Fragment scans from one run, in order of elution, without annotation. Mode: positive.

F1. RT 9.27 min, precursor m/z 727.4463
> (155.1449;11)
> (239.2388;5)
> (313.2766;4)
> (467.4140;100)
> (468.4177;35)
> (469.4216;5)

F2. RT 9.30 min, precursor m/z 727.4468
> (155.1448;10)
> (239.2389;5)
> (313.2763;4)
> (467.4135;100)
> (468.4171;33)
> (469.4196;5)

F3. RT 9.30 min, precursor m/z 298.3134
> (71.0893;2)
> (84.0841;2)
> (102.0951;3)
> (107.0921;1)
> (116.1095;2)
> (256.2251;2)
> (256.2669;11)
> (257.2703;4)
> (296.3045;2)
> (298.3126;100)

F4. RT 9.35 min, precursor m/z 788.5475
> (184.0750;100)
> (185.0777;6)
> (788.5476;17)

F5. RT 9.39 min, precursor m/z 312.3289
> (88.0774;11)
> (242.2860;1)
> (310.3122;1)
> (312.3286;100)

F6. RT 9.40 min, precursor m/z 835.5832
> (184.0748;58)
> (311.2972;9)
> (312.3004;6)
> (321.2064;5)
> (423.3125;19)
> (424.3137;5)
> (435.3118;5)
> (437.2919;54)
> (438.2943;12)
> (573.4922;13)
> (574.4961;6)
> (832.5560;5)
> (833.5653;4)
> (835.5820;100)

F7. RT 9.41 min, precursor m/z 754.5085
> (151.1126;3)
> (184.0751;100)
> (185.0784;3)
> (277.2183;14)
> (351.2559;3)
> (573.4907;3)
> (597.4923;5)
> (599.5107;5)
> (613.4886;36)
> (614.4926;15)
> (615.4978;4)

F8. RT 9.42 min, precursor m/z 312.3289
> (71.0513;1)
> (88.0775;13)
> (89.0810;1)
> (242.2880;1)
> (310.3130;6)
> (312.3289;100)

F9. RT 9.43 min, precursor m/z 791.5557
> (184.0750;100)
> (185.0775;4)
> (788.5493;5)
> (791.5564;25)

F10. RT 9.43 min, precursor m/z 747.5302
> (184.0750;28)
> (185.0789;2)
> (283.0206;2)
> (311.2974;4)
> (312.3008;5)
> (313.3030;2)
> (467.4135;2)
> (730.5444;2)
> (747.5297;100)

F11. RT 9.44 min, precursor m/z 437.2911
> (127.1142;22)
> (155.1443;13)
> (243.1625;18)
> (250.2554;12)
> (264.2711;23)
> (271.1942;39)
> (293.1710;11)
> (299.2234;27)
> (300.2265;10)
> (321.2054;8)
> (327.2551;40)
> (328.2589;8)
> (349.2409;15)
> (437.2924;100)

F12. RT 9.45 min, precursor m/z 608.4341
> (95.0872;4)
> (155.1448;14)
> (198.1873;6)
> (229.1821;3)
> (239.2389;6)
> (313.2766;4)
> (467.4139;100)
> (468.4169;34)
> (469.4207;5)

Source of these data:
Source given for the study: food metagenome
Mass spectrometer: maXis
Run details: food category: food_source_plant; setting: liquid; extract: ethanol-water (9:1); method: C18 reverse phase UHPLC, ESI positive, Bruker maXis impact HD; material: Infant_formula_NFS
Data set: GFOP - Food - Beverage - Data set 1
Tags: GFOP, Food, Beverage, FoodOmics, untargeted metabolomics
